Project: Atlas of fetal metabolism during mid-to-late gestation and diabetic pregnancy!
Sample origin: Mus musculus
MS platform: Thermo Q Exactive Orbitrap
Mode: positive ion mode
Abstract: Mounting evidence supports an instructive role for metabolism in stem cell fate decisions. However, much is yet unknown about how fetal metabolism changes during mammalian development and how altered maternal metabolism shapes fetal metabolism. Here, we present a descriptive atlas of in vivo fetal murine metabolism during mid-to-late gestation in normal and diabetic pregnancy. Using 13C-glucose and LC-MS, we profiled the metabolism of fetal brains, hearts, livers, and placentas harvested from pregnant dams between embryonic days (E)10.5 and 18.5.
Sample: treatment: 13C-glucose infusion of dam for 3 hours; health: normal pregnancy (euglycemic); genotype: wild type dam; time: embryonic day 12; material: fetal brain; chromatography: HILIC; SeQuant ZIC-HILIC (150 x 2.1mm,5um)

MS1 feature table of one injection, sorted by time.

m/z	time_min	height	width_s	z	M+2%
443.2268	5.26	3.0e4	19	-	-
527.0504	5.26	3.0e4	22	-	-
205.0638	5.26	2.5e4	13	-	-
82.9889	5.26	2.5e4	16	-	-
206.0658	5.26	2.3e4	38	-	-
100.1122	5.26	1.9e4	50	-	-
348.1401	5.31	1.9e5	16	1	-
212.0615	5.31	1.6e5	37	-	-
266.1222	5.31	6.8e4	28	-	-
201.0212	5.31	4.6e4	22	-	-
162.1118	5.31	4.5e4	31	-	-
212.1355	5.31	4.0e4	32	-	-
322.0509	5.31	3.7e4	25	-	-
300.1427	5.31	3.1e4	25	-	-
325.1589	5.31	2.6e4	28	-	-
238.1273	5.31	2.5e4	28	-	-
192.0495	5.31	2.5e4	22	-	-
135.1011	5.31	2.3e4	38	-	-
234.0962	5.31	2.0e4	38	-	-
230.1127	5.31	1.9e4	19	-	-
135.0661	5.31	1.8e4	28	-	-
186.0754	5.31	1.7e4	32	-	-
98.0965	5.31	1.5e4	28	-	-
217.1537	5.31	1.5e4	32	-	-
100.0507	5.31	1.4e4	19	-	-
192.0859	5.37	1.5e5	25	1	-
224.1119	5.37	1.4e5	31	-	-
521.2366	5.37	1.1e5	28	1	-
212.1110	5.37	1.1e5	28	-	-
359.1829	5.37	7.3e4	22	-	-
444.1356	5.37	6.1e4	19	-	-
282.0819	5.37	5.3e4	25	-	-
278.1332	5.37	4.3e4	19	-	-
164.0662	5.37	3.7e4	75	-	-
201.1265	5.37	3.2e4	22	-	-
380.1896	5.37	3.1e4	151	-	-
134.1581	5.37	3.0e4	19	-	-
437.0408	5.37	2.7e4	19	-	-
142.0857	5.37	2.6e4	44	-	-
134.1220	5.37	2.5e4	31	-	-
786.5941	5.37	2.1e4	56	-	-
104.0990	5.37	2.0e4	25	-	-
242.1376	5.37	1.9e4	41	-	-
128.0703	5.37	1.8e4	31	-	-
250.1275	5.37	1.7e4	22	-	-
169.1216	5.37	1.6e4	25	-	-
278.1221	5.37	1.4e4	12	-	-
99.0554	5.37	1.3e4	25	-	-
222.0962	5.42	2.1e5	31	1	-
212.0836	5.42	1.5e5	63	-	-
212.1048	5.42	1.3e5	50	-	-
212.0857	5.42	1.2e5	53	-	-
292.1488	5.42	1.1e5	19	-	-
212.1307	5.42	1.1e5	38	-	-
204.0859	5.42	9.1e4	41	-	-
158.0442	5.42	7.1e4	25	-	-
396.1067	5.42	6.2e4	16	-	-
258.1184	5.42	6.1e4	31	-	-
197.0526	5.42	5.5e4	28	-	-
206.1377	5.42	4.4e4	25	-	-
455.1785	5.42	4.2e4	25	-	-
422.1029	5.42	4.2e4	16	-	-
246.1325	5.42	3.4e4	56	-	-
212.0529	5.42	3.4e4	41	-	-
257.1847	5.42	3.3e4	19	-	-
212.0772	5.42	3.2e4	38	-	-
244.1169	5.42	2.7e4	59	-	-
191.1100	5.42	2.6e4	59	-	-
238.0735	5.42	2.6e4	16	-	-
399.3561	5.42	2.6e4	19	-	-
216.0969	5.42	2.4e4	28	-	-
104.0592	5.42	2.2e4	47	-	-
180.1012	5.42	2.1e4	22	-	-
215.1017	5.42	2.0e4	35	-	-
281.1119	5.42	1.7e4	25	-	-
457.1879	5.42	1.6e4	16	-	-
117.1022	5.42	1.5e4	25	-	-
159.0646	5.42	1.5e4	19	-	-
168.0649	5.42	1.4e4	35	-	-
152.0369	5.42	1.3e4	12	-	-
166.1068	5.47	1.6e5	25	-	-
212.0583	5.47	1.4e5	38	-	-
330.1295	5.47	1.4e5	16	-	-
312.1637	5.47	6.7e4	22	-	-
339.1745	5.47	4.8e4	19	-	-
195.0871	5.47	3.9e4	63	-	-
218.1127	5.47	3.9e4	25	-	-
188.0910	5.47	3.6e4	35	-	-
172.0362	5.47	2.9e4	19	-	-
127.0498	5.47	2.4e4	22	-	-
193.1176	5.47	2.2e4	19	-	-
133.0789	5.47	2.1e4	29	-	-
247.1278	5.47	1.9e4	22	-	-
487.1760	5.47	1.8e4	12	-	-
198.1230	5.47	1.8e4	35	-	-
187.0706	5.47	1.7e4	19	-	-
164.0733	5.47	1.7e4	22	-	-
435.2063	5.47	1.3e4	16	-	-
378.1310	5.52	1.8e5	25	1	-
212.1273	5.52	1.7e5	63	1	-
